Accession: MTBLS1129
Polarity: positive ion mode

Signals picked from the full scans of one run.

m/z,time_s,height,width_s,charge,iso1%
449.080,23,6.2e4,2,1,14
527.162,23,5.8e4,2,1,16
146.117,23,5.7e4,1,-,-
543.136,23,5.0e4,2,1,16
332.097,23,2.5e4,2,-,-
348.070,23,2.4e4,3,1,10
274.093,23,1.8e4,3,-,-
171.148,23,1.4e4,2,-,-
487.033,23,1.3e4,2,-,-
292.104,23,1.2e4,3,-,-
138.054,23,7.8e3,2,-,-
471.063,23,7.5e3,1,1,14
568.190,23,7.2e3,2,1,23
503.009,23,5.9e3,2,-,-
584.164,23,5.8e3,2,1,27
705.190,23,3.3e4,2,1,21
102.091,23,2.7e4,1,-,-
298.054,23,2.2e4,2,-,-
244.078,23,1.6e4,2,-,-
228.978,23,1.1e4,3,-,-
369.252,23,7.4e3,3,1,24
308.093,23,7.2e3,2,-,-
260.053,23,5.4e3,2,-,-
247.044,23,5.2e4,3,1,7
689.216,23,3.4e4,2,1,23
230.097,23,2.3e4,2,-,-
345.213,23,1.4e4,1,1,18
317.195,23,9.8e3,2,-,-
374.218,23,7.8e3,2,-,-
329.196,23,6.4e3,2,1,21
867.250,23,5.3e3,1,-,-
361.185,24,2.5e4,2,-,-
188.127,24,2.1e4,2,-,-
112.050,24,1.9e4,2,-,-
517.266,24,1.6e4,1,1,33
263.015,24,1.5e4,3,-,-
327.070,24,1.3e4,2,-,-
186.108,24,1.3e4,2,-,-
461.274,24,1.2e4,1,-,-
346.042,24,1.2e4,2,-,-
324.058,24,1.1e4,1,-,-
360.226,24,1.1e4,2,-,-
362.015,24,1.1e4,2,-,-
363.188,24,1.0e4,2,-,-
272.173,24,1.0e4,2,-,-
194.047,24,9.5e3,2,-,-
343.210,24,8.1e3,2,-,-
152.056,24,7.1e3,2,-,-
276.120,24,7.1e3,2,-,-
375.220,24,6.9e3,2,1,18
282.119,24,6.8e3,2,-,-
88.021,24,6.1e3,2,-,-
187.111,24,6.0e3,2,-,-
542.368,24,5.8e3,1,1,40
484.120,24,7.2e3,2,-,-
189.127,24,7.1e3,2,-,-
330.061,24,5.8e3,3,-,-
125.069,24,5.7e3,2,-,-
192.158,24,1.4e4,2,-,-
275.936,24,6.9e3,5,-,-
172.131,24,6.7e3,2,-,-
193.930,25,8.5e3,9,-,-
145.048,25,6.7e3,2,-,-
275.933,25,5.5e3,8,-,-
136.930,25,2.7e4,9,-,-
316.995,25,8.2e3,8,-,-
296.066,25,1.0e4,4,1,9
161.978,25,9.7e3,8,-,-
279.096,25,6.4e3,2,-,-
204.996,26,8.6e3,8,-,-
218.151,27,5.6e3,6,-,-
218.983,27,1.3e4,6,-,-
195.968,28,2.1e4,9,-,-
270.952,28,1.1e4,6,-,-
172.974,28,6.8e3,6,-,-
128.950,31,1.6e4,8,-,-
156.041,31,7.9e3,5,-,-
142.975,31,5.9e3,7,-,-
159.968,31,5.8e3,5,-,-
316.055,31,4.3e4,1,-,-
241.980,31,3.9e4,3,-,-
141.001,31,1.9e4,1,-,-
273.956,31,1.8e4,2,-,-
77.038,31,1.7e4,1,-,-
88.021,31,1.5e4,2,-,-
194.154,31,1.5e4,1,-,-
160.133,32,1.8e4,2,1,8
202.039,32,1.6e4,2,-,-
277.103,32,1.3e4,3,1,15
152.057,32,1.1e4,2,-,-
136.060,32,9.6e3,2,-,-
167.011,32,5.4e3,7,-,-
196.987,32,2.2e4,2,-,-
186.112,32,1.8e4,2,-,-
267.059,32,1.1e4,2,-,-
189.123,32,1.1e4,2,-,-
210.020,32,9.1e3,3,-,-
515.145,32,8.4e3,2,2,48
484.116,32,6.2e3,2,-,-
150.982,32,5.6e3,1,-,-
434.119,32,5.3e3,2,2,32
112.050,33,3.5e4,2,-,-
327.067,33,2.0e4,3,-,-
236.073,33,1.6e4,3,-,-
371.112,33,1.1e4,1,-,-
139.050,33,1.0e4,1,-,-
368.991,33,8.9e3,2,-,-
346.039,33,8.2e3,2,-,-
259.134,33,7.8e3,2,-,-
331.044,33,7.8e3,1,-,-
210.017,33,7.7e3,3,-,-
362.011,33,5.4e3,3,-,-
124.040,33,2.3e4,2,-,-
361.185,33,2.0e4,3,-,-
324.057,33,1.5e4,2,-,-
262.126,33,1.3e4,2,-,-
192.159,33,1.3e4,2,-,-
237.027,33,3.8e4,2,-,-
152.003,33,3.3e4,2,-,-
170.012,33,2.7e4,3,1,5
309.049,33,2.1e4,2,-,-
128.986,33,2.1e4,2,-,-
252.991,33,1.0e4,3,-,-
244.971,33,5.7e3,2,-,-
201.007,34,3.9e4,2,-,-
110.009,34,3.3e4,7,-,-
113.964,34,3.3e4,33,1,7
226.961,34,3.1e4,3,-,-
110.976,34,2.6e4,3,-,-
188.023,34,2.5e4,3,-,-
136.023,34,1.8e4,2,-,-
119.019,34,1.5e4,2,-,-
297.017,34,1.5e4,2,-,-
173.011,34,9.3e3,2,-,-
154.035,34,8.0e3,3,-,-
316.986,34,7.2e3,3,-,-
315.023,34,7.2e3,2,-,-
260.043,34,6.7e3,2,-,-
249.046,34,5.7e3,4,-,-
297.013,34,1.5e4,2,-,-
145.049,34,1.0e4,2,-,-
204.380,34,9.7e3,1,-,-
393.002,34,6.3e3,3,-,-
134.118,34,3.8e4,2,-,-
346.997,34,1.8e4,3,-,-
96.045,34,8.6e3,2,-,-
302.971,34,8.2e3,3,-,-
285.981,34,6.1e3,2,-,-
135.028,35,6.9e3,3,-,-
337.056,35,6.0e3,2,-,-
265.023,35,3.3e4,4,-,-
324.043,35,1.9e4,2,1,11
308.090,35,4.2e4,3,1,12
300.009,35,6.3e3,2,-,-
193.003,36,2.8e4,3,-,-
156.020,36,1.3e4,2,-,-
160.030,36,1.0e4,3,-,-
401.062,36,7.5e3,2,-,-
288.029,36,6.0e3,2,-,-
110.035,36,3.9e4,2,-,-
137.899,36,3.4e4,2,-,-
357.036,36,2.9e4,2,1,20
205.021,36,2.5e4,3,-,-
374.026,36,2.5e4,2,-,-
272.967,36,2.5e4,3,-,-
409.002,36,2.3e4,2,1,13
311.030,36,2.1e4,2,1,10
237.989,36,2.0e4,3,-,-
236.970,36,9.6e3,2,-,-
120.019,36,9.5e3,3,-,-
108.514,36,8.3e3,3,-,-
94.040,36,6.3e3,3,-,-
341.058,36,6.1e3,2,1,34
292.001,36,5.9e3,2,-,-
206.021,36,5.6e3,2,-,-
295.064,36,1.3e4,3,-,-
117.520,36,1.2e4,3,-,-
239.009,36,6.8e3,3,-,-
166.073,38,5.7e3,2,-,-
258.946,38,6.2e3,5,-,-
347.024,38,6.1e3,3,-,-
404.016,38,6.0e3,5,-,-
279.092,38,6.6e3,9,-,-
110.008,39,2.3e4,3,-,-
150.077,40,1.8e4,3,-,-
283.124,40,7.1e3,3,-,-
405.208,40,1.2e4,3,1,19
136.014,41,5.1e4,3,-,-
320.029,41,1.0e4,2,-,-
288.962,41,9.7e3,3,-,-
255.006,41,9.6e3,5,-,-
343.020,41,9.4e3,3,1,17
172.015,41,7.0e3,3,2,21
125.517,41,6.9e3,3,-,-
223.032,41,6.7e3,6,-,-
84.044,41,6.1e3,3,-,-
181.022,41,5.5e3,3,-,-
236.995,41,5.3e4,3,-,-
130.050,41,3.6e4,3,-,-
110.034,41,2.8e4,2,-,-
232.013,41,1.4e4,4,-,-
241.156,41,1.1e4,3,1,15
269.529,41,9.7e3,3,-,-
250.025,41,9.6e3,3,-,-
273.038,41,8.6e3,4,-,-
158.154,41,7.7e3,3,-,-
278.020,41,7.5e3,3,-,-
221.014,41,7.0e3,3,-,-
167.996,41,5.9e3,3,-,-
290.134,41,5.8e3,4,-,-
236.992,42,4.7e4,3,1,9
128.951,44,1.9e4,80,-,-
279.096,44,5.9e3,2,-,-
167.013,45,5.4e3,14,-,-
273.955,46,7.0e3,9,-,-
118.122,46,5.8e3,14,-,-
203.034,46,6.3e3,6,-,-
141.959,47,2.8e4,77,-,-
165.047,47,5.5e3,7,-,-
79.018,47,5.3e3,22,-,-
206.048,48,3.0e4,5,1,9
279.092,49,6.0e3,3,-,-
412.983,49,5.8e3,5,-,-
152.058,50,6.2e4,8,-,-
113.035,50,4.8e4,4,-,-
171.536,50,3.1e4,5,2,12
346.018,50,1.3e4,5,-,-
192.008,50,1.1e4,5,-,-
380.994,50,9.7e3,5,1,14
364.064,50,9.4e3,9,-,-
196.986,50,9.0e3,5,-,-
181.026,50,7.4e3,3,-,-
180.539,50,6.1e3,5,-,-
261.057,50,4.1e4,6,1,8
313.051,50,2.0e4,5,1,22
264.051,50,1.7e4,4,2,24
203.007,50,1.6e4,3,-,-
347.038,50,1.1e4,6,-,-
162.530,50,2.1e4,5,-,-
405.059,50,8.8e3,4,2,29
412.979,50,5.5e3,5,1,20
573.098,51,6.4e3,4,1,25
401.049,51,1.1e4,2,-,-
562.067,51,5.3e3,3,1,39
464.096,51,1.8e4,3,1,19
283.024,51,1.4e4,5,-,-
156.980,51,6.1e3,3,-,-
118.064,52,1.5e4,3,-,-
338.054,52,5.3e3,3,-,-
95.050,52,5.3e4,4,1,6
91.054,52,5.3e4,3,1,8
266.033,52,4.1e4,4,-,-
204.062,52,1.9e4,3,1,10
121.064,52,1.3e4,3,1,8
317.997,52,1.0e4,4,1,14
401.102,52,1.2e4,2,-,-
250.054,52,5.7e3,4,-,-
220.026,53,6.5e3,3,-,-
180.517,54,6.2e3,5,-,-
360.024,54,8.2e3,5,-,-
272.956,55,5.7e3,3,-,-
322.076,55,9.3e3,5,-,-
173.030,55,6.8e3,3,-,-
189.521,55,5.4e3,5,-,-
189.007,55,2.5e4,3,-,-
344.058,55,9.6e3,5,-,-
132.102,56,3.6e4,3,1,8
86.097,56,3.1e4,3,1,6
216.056,56,2.8e4,2,-,-
279.092,56,8.2e3,9,-,-
248.149,57,5.1e4,6,1,11
118.122,58,5.6e3,3,-,-
255.945,58,6.0e3,5,-,-
176.039,59,2.6e4,3,1,7
385.128,60,1.4e4,6,1,28
275.090,60,7.7e3,4,-,-
301.143,60,3.0e4,3,-,-
347.149,60,2.6e4,3,1,17
319.154,60,2.1e4,3,-,-
470.183,60,1.6e4,3,1,19
399.112,60,1.4e4,3,1,14
234.065,60,1.1e4,4,-,-
200.076,60,9.3e3,4,-,-
364.138,60,8.4e3,2,-,-
300.007,60,8.2e3,4,-,-
454.218,60,6.4e3,2,1,28
360.181,60,5.6e3,3,-,-
268.016,60,5.6e3,4,-,-
433.237,60,5.3e3,2,-,-
86.098,61,4.8e4,2,1,5
432.240,61,2.8e4,3,-,-
651.104,61,6.5e3,5,1,37
316.055,61,4.3e4,1,-,-
241.980,61,4.0e4,2,-,-
88.951,61,2.3e4,1,-,-
198.940,61,1.7e4,1,-,-
88.022,61,1.7e4,1,-,-
141.001,61,1.7e4,30,-,-
280.097,61,1.2e4,2,-,-
91.053,61,1.0e4,1,-,-
231.907,61,9.6e3,25,-,-
151.035,61,9.5e3,29,-,-
259.991,61,9.2e3,2,-,-
258.949,61,5.4e3,2,-,-
101.950,61,5.3e3,53,-,-
613.159,62,1.9e4,6,1,30
279.092,62,7.4e3,4,-,-
327.057,62,7.0e3,6,-,-
170.065,62,6.2e3,6,2,20
326.057,63,3.8e4,4,2,24
345.030,63,1.5e4,5,2,30
484.116,63,1.0e4,4,1,20
257.975,65,5.8e3,5,1,29
127.051,65,5.8e3,2,-,-
189.007,66,7.7e3,3,-,-
220.023,66,5.7e3,5,-,-
279.092,68,6.4e3,9,-,-
255.945,69,7.9e3,6,-,-
158.961,69,7.2e3,27,-,-
130.967,70,1.6e4,77,-,-
311.124,70,5.4e3,4,1,17
255.942,70,8.3e3,4,-,-
185.023,70,5.7e3,14,-,-
276.143,71,9.3e3,5,-,-
218.151,72,1.0e4,13,-,-
257.975,72,6.1e3,8,-,-
236.070,73,2.6e4,9,-,-
220.023,75,5.8e3,10,-,-
290.086,75,3.7e4,5,1,11
269.106,76,2.6e4,4,-,-
279.096,77,6.0e3,3,-,-
348.069,78,1.4e4,5,1,11
218.145,78,2.1e4,4,-,-
255.945,79,9.5e3,8,-,-
165.047,80,7.3e3,43,-,-
279.096,82,6.3e3,3,-,-
185.022,82,6.0e3,4,-,-
110.008,83,3.0e4,71,-,-
236.073,83,2.8e4,1,-,-
215.093,84,7.7e3,78,-,-
220.023,84,6.2e3,4,-,-
185.115,84,5.5e3,1,-,-
195.966,85,5.3e3,2,-,-
257.975,85,6.9e3,10,-,-
322.054,87,8.9e3,7,-,-
159.027,88,1.8e4,8,-,-
279.092,88,6.5e3,7,-,-
306.081,88,3.2e4,6,-,-
193.003,88,9.5e3,5,-,-
229.155,88,8.8e3,4,-,-
135.030,88,8.7e3,5,-,-
153.058,88,8.6e3,6,-,-
237.989,88,6.6e3,6,-,-
284.099,89,2.9e4,5,-,-
388.039,89,6.8e3,6,-,-
368.051,89,5.8e3,5,-,-
220.999,89,3.6e4,5,-,-
574.160,89,2.7e4,4,1,23
412.077,89,8.4e3,6,1,31
370.030,89,7.5e3,5,-,-
482.998,89,6.7e3,6,1,19
205.021,89,5.5e3,5,-,-
353.040,89,5.4e4,5,1,12
559.392,89,2.3e4,3,1,3
371.051,89,1.7e4,5,1,18
309.042,89,7.5e3,9,-,-
621.119,89,5.8e3,4,1,35
337.062,89,5.7e3,6,1,23
119.035,90,1.4e4,5,-,-
269.089,90,1.0e4,4,-,-
429.065,90,7.5e3,6,-,-
154.022,90,7.3e3,6,-,-
638.107,90,6.5e3,4,-,-
292.073,90,4.0e4,7,-,-
316.055,91,3.8e4,1,-,-
241.980,91,3.7e4,2,-,-
88.951,91,2.4e4,1,-,-
285.103,91,1.9e4,2,-,-
141.000,91,1.9e4,22,-,-
77.038,91,1.8e4,2,-,-
198.939,91,1.7e4,1,-,-
273.955,91,1.7e4,49,-,-
163.027,91,1.5e4,1,-,-
318.879,91,1.4e4,2,-,-
220.875,91,1.1e4,2,-,-
350.832,91,8.9e3,2,-,-
368.845,91,7.3e3,1,-,-
467.024,91,6.1e3,2,-,-
257.979,93,6.3e3,3,-,-
158.027,94,2.9e4,53,-,-
231.907,97,5.4e3,5,-,-
279.092,98,6.3e3,8,-,-
257.975,98,6.7e3,3,-,-
220.026,99,6.5e3,2,-,-
257.979,99,6.6e3,3,-,-
160.987,103,1.5e4,52,-,-
159.969,103,1.0e4,53,-,-
158.961,103,7.5e3,10,-,-
290.945,103,9.1e3,43,-,-
118.122,104,1.0e4,23,-,-
